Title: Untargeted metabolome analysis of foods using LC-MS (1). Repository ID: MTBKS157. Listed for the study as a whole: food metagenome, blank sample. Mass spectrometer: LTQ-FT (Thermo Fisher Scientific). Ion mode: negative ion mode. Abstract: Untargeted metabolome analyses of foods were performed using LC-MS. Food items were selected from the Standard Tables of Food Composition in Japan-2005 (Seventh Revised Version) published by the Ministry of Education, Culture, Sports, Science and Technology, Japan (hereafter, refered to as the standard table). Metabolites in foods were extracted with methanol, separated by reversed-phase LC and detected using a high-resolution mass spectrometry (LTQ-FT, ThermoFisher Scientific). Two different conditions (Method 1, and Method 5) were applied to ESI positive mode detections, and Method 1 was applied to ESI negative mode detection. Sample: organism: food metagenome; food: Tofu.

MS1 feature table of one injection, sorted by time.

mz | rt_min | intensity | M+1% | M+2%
1083.107 | 11.11 | 1.2e5 | 36 | 19
1183.043 | 11.11 | 1.1e5 | 47 | 43
779.207 | 11.15 | 1.9e6 | 24 | 7
863.169 | 11.15 | 1.2e6 | 26 | 6
947.131 | 11.15 | 9.3e5 | 29 | 13
1115.055 | 11.15 | 2.1e5 | 45 | 36
1199.018 | 11.15 | 1.1e5 | 59 | 42
1031.093 | 11.19 | 5.7e5 | 36 | 24
733.202 | 11.19 | 1.7e5 | 27 | -
795.181 | 11.23 | 5.5e6 | 26 | 4
879.143 | 11.23 | 1.5e6 | 27 | 10
963.105 | 11.23 | 9.1e5 | 28 | 21
1047.068 | 11.23 | 3.9e5 | 32 | 27
749.176 | 11.23 | 1.8e5 | 36 | -
711.219 | 11.26 | 1.9e7 | 28 | 6
665.214 | 11.26 | 3.5e6 | 22 | 5
953.077 | 11.26 | 1.8e5 | - | -
964.836 | 11.26 | 1.0e5 | - | -
785.153 | 11.29 | 1.3e6 | 23 | 32
1377.447 | 11.29 | 6.3e5 | 58 | 24
869.115 | 11.29 | 2.9e5 | 30 | 38
563.184 | 11.29 | 2.2e5 | 16 | -
711.202 | 11.29 | 2.1e5 | 27 | -
769.179 | 11.32 | 3.3e5 | 21 | 26
797.269 | 11.32 | 2.6e5 | 24 | -
701.164 | 11.34 | 1.4e5 | - | -
701.190 | 11.37 | 2.7e7 | 26 | 32
1367.417 | 11.37 | 1.6e6 | 51 | 43
759.151 | 11.37 | 5.6e5 | 26 | 56
553.155 | 11.37 | 5.4e5 | 20 | 34
1441.352 | 11.37 | 3.5e5 | 56 | 96
763.192 | 11.37 | 3.3e5 | 24 | 8
703.172 | 11.37 | 2.4e5 | 10 | -
775.124 | 11.40 | 2.1e6 | 23 | 71
779.118 | 11.40 | 2.2e5 | - | -
849.058 | 11.40 | 1.4e5 | 23 | 107
451.123 | 11.43 | 4.4e5 | 16 | 30
1279.298 | 11.46 | 2.3e5 | 58 | 85
1205.364 | 11.48 | 1.2e6 | 45 | 38
840.269 | 11.48 | 8.3e5 | 32 | 61
